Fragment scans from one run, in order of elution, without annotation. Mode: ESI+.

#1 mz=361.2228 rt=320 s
85.887;255 88.018;438 123.100;299 129.059;387 129.088;357 201.077;277 210.103;284 215.127;999 232.083;292 246.859;416 259.715;262 277.136;306 316.893;335 325.267;292 342.202;292 349.085;394 359.212;314 361.225;277

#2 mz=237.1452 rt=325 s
84.082;304 105.030;390 121.105;368 148.854;138 163.072;442 181.088;212 195.097;218 197.020;310 198.113;304 208.089;258 216.036;264 217.187;316 221.106;230 235.121;195 235.129;166 235.138;281 235.168;201 237.144;999

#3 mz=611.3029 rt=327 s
97.101;94 125.105;107 145.066;89 149.876;90 171.105;103 183.127;83 255.120;98 265.220;89 318.092;85 325.174;85 338.122;83 352.257;94 448.032;94 591.305;89 609.288;140 609.318;127 609.356;115 611.300;999

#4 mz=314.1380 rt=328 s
105.137;574 149.054;416 165.216;518 179.151;389 188.086;407 211.164;351 214.162;546 257.817;407 267.191;389 275.125;351 282.771;370 294.278;453 295.191;426 295.259;351 297.143;546 297.188;379 312.289;407 314.138;999

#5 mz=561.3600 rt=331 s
165.118;523 195.097;534 208.121;453 228.140;488 270.713;488 270.955;453 279.141;465 286.080;488 333.180;500 335.181;488 337.674;500 347.180;569 353.165;476 355.218;523 447.282;581 469.266;546 525.299;616 559.311;999

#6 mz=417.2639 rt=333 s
119.086;630 119.101;999 150.921;584 175.007;599 178.994;645 199.110;845 202.180;860 217.114;676 275.132;692 307.152;768 309.199;692 372.679;692 387.384;676 391.666;692 400.212;645 410.696;692 414.189;722 415.253;999

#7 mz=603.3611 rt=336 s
107.084;676 113.022;415 151.097;423 227.127;999 275.145;384 277.006;377 297.160;438 331.188;377 365.148;584 397.225;599 398.211;377 415.108;423 416.232;530 515.340;384 567.312;492 585.332;645 601.363;384 601.847;384

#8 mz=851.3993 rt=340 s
120.087;118 138.835;118 153.053;136 173.134;130 205.088;157 283.085;121 337.184;179 405.333;121 437.196;999 438.032;139 438.194;318 440.209;124 505.108;124 617.387;139 804.415;136 813.484;121 827.812;127 849.467;124

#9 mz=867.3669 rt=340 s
143.088;422 223.105;374 226.945;333 302.118;333 381.161;366 417.191;447 440.698;341 441.199;357 453.167;999 485.275;366 541.303;374 720.428;341 746.060;536 762.612;357 777.358;382 799.286;366 864.311;333 865.461;569

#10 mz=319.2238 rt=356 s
151.072;187 155.111;172 201.125;150 217.883;138 245.229;146 246.231;146 248.205;116 276.103;157 279.144;180 280.226;569 284.044;97 298.108;131 301.218;131 309.139;131 316.332;123 317.194;138 317.327;243 319.225;999

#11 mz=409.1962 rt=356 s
121.099;565 137.054;666 147.123;652 154.091;536 187.115;666 187.143;709 206.138;666 221.159;695 291.125;550 304.145;536 320.297;695 325.181;767 343.238;709 366.179;579 389.243;637 407.243;536 407.306;767 409.201;999

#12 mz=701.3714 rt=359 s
137.091;368 213.074;480 235.137;440 309.199;384 321.245;336 355.229;336 451.307;336 459.274;352 499.306;400 537.335;376 539.323;583 557.267;464 561.325;360 655.377;328 663.555;431 691.362;352 699.374;496 701.372;999

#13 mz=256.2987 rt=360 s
88.033;78 103.075;140 129.053;98 163.073;127 163.147;124 186.786;98 191.175;88 194.106;101 217.942;80 220.216;80 227.071;60 230.092;93 237.183;34 240.243;116 241.206;129 243.052;91 256.301;999

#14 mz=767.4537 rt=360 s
145.107;392 197.218;439 209.118;402 284.178;402 325.195;476 475.246;504 539.135;551 549.723;420 559.346;504 579.351;430 628.270;467 635.314;495 675.316;495 690.425;430 699.418;411 747.452;402 765.439;728 767.454;999

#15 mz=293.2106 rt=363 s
109.065;104 118.847;106 125.095;113 151.112;179 152.114;102 157.103;110 158.972;175 177.130;106 191.241;122 207.068;106 210.066;137 244.018;102 247.218;126 270.130;126 275.151;106 275.194;157 275.247;102 293.210;999

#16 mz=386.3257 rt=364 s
135.115;999 147.116;673 170.182;749 171.991;999 186.085;864 263.078;807 269.240;826 287.178;864 313.152;884 322.898;884 335.158;769 339.351;942 343.171;903 344.134;845 368.372;730 374.198;845 383.324;692 384.193;922

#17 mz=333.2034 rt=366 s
83.978;145 94.996;210 149.056;161 150.066;190 154.074;194 179.938;186 193.125;178 203.086;165 250.099;169 267.165;223 271.201;318 290.704;116 291.220;87 293.169;215 301.820;153 303.173;182 315.163;116 333.201;999

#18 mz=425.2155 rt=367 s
162.804;59 197.129;78 325.141;57 351.662;58 356.730;53 364.129;60 379.747;61 381.347;63 387.305;54 398.708;74 404.743;59 406.269;53 407.274;58 413.742;59 416.215;53 423.240;60 423.275;101 425.214;999

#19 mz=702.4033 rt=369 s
269.126;463 322.201;463 365.124;453 403.279;515 451.344;463 487.263;494 495.314;525 513.335;484 520.789;546 529.294;484 553.261;525 570.870;463 643.219;546 643.319;463 681.389;494 699.391;999 699.440;721 700.392;772

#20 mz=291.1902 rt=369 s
114.960;926 149.129;363 211.977;109 219.124;835 221.117;672 229.078;400 233.163;763 237.216;744 249.140;999 275.250;654 281.136;926 289.181;509

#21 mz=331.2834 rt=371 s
111.080;806 119.049;298 121.105;736 136.116;824 149.061;859 149.869;473 163.071;543 177.116;701 200.074;946 262.120;789 265.222;736 273.174;806 288.157;824 289.920;596 293.179;684 311.316;596 329.238;999 329.343;648

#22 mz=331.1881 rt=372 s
85.878;275 118.884;270 149.056;167 239.817;216 259.257;254 263.120;216 271.214;221 277.245;173 289.165;270 293.115;189 293.163;259 293.207;194 307.151;151 315.184;275 329.163;135 329.205;211 329.336;194 331.190;999

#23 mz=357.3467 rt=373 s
123.012;199 158.127;276 163.010;243 169.101;193 171.029;248 213.088;204 233.227;243 277.212;232 279.224;193 296.293;999 297.331;232 299.263;226 312.272;221 329.166;237 355.240;221 355.283;281 355.337;182 357.349;712

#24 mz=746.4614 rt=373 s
208.109;607 226.950;648 230.161;662 324.244;648 363.176;621 405.252;621 475.247;675 641.494;634 647.866;648 676.857;662 708.421;729 723.765;621 736.219;634 743.492;783 744.011;662 744.449;999 744.916;770 744.961;972

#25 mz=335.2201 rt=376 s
111.954;229 125.100;250 181.983;223 189.165;191 215.074;122 223.093;197 249.810;282 255.161;74 269.205;165 275.168;101 296.176;159 329.896;234 333.201;197 333.277;181 335.217;999

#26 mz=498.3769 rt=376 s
107.081;203 125.002;181 129.078;150 162.096;243 236.151;402 245.064;208 247.171;212 307.088;181 312.163;230 399.264;190 407.230;181 452.737;230 480.350;168 483.125;159 495.292;195 495.331;164 496.354;345 498.376;999

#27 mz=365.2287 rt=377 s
149.966;193 153.124;168 176.090;149 243.100;177 270.100;183 277.155;155 312.054;164 321.998;155 322.308;285 335.198;149 341.161;149 349.687;212 356.667;193 358.066;164 362.183;164 363.201;228 363.256;193 365.229;999

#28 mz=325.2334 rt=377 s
107.083;214 123.120;114 139.109;159 163.056;184 219.988;169 235.207;184 237.959;114 248.249;164 261.099;303 266.244;134 285.265;209 299.256;184 303.281;179 305.215;184 307.274;234 310.281;229 323.209;234 325.235;999

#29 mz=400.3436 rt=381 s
93.070;819 123.078;699 133.105;919 175.109;779 221.159;899 227.124;979 275.193;919 283.276;719 295.203;859 347.231;899 349.727;899 357.143;739 358.695;779 366.674;679 383.148;879 390.743;899 397.730;999 398.377;679

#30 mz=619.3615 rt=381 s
134.068;432 152.108;390 277.130;372 277.178;423 277.215;372 286.217;466 287.124;440 307.196;457 310.321;364 351.192;364 365.097;449 366.141;381 479.791;415 533.391;381 594.948;449 601.437;406 615.379;372 617.346;999

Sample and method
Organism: Homo sapiens
Instrument: maXis
Study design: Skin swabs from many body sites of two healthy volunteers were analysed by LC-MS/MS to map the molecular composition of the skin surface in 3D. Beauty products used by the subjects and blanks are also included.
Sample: extract: ethanol-water (1:1); clinical group: healthy; material: skin swab; method: electrospray ionization (positive), C18 reverse phase, maXis Impact
Study: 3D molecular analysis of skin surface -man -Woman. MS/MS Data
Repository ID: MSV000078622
